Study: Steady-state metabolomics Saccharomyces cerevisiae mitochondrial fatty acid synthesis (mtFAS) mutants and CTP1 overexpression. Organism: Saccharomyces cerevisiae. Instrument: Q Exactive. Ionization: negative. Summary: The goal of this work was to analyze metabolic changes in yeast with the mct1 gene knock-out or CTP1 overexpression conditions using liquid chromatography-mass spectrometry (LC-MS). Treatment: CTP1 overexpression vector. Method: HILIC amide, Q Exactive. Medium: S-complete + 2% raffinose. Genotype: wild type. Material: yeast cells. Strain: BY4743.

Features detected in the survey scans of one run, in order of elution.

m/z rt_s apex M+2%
311.076 697 2.7e6 -
324.072 697 2.6e6 9
297.061 697 8.1e6 8
106.041 698 3.7e6 -
338.087 698 1.6e6 -
109.041 698 1.5e6 -
130.932 698 4.0e6 -
392.951 698 1.6e6 -
154.056 698 1.3e6 -
310.969 698 3.1e6 -
132.930 698 1.6e6 -
134.048 699 2.9e6 -
114.937 700 7.9e6 -
184.002 700 7.8e6 -
253.948 700 3.5e6 -
116.935 700 3.4e6 -
106.041 700 1.4e6 -
281.979 701 5.9e6 14
365.940 701 2.3e6 -
202.013 701 2.1e6 -
269.961 701 1.5e6 -
379.956 701 1.5e6 -
214.049 701 8.1e6 -
192.018 701 4.0e6 -
281.108 701 2.6e6 -
289.995 702 2.8e6 15
252.039 702 1.7e6 -
118.051 702 5.3e6 -
130.088 702 4.9e6 -
128.960 702 1.3e6 -
352.945 703 5.8e6 -
338.929 703 2.1e6 -
387.972 703 1.5e6 -
450.922 703 2.8e6 32
139.976 703 3.0e6 -
436.906 703 1.3e6 -
254.968 703 3.0e6 -
354.943 703 1.3e6 -
106.041 704 3.1e6 -
343.865 705 2.6e6 -
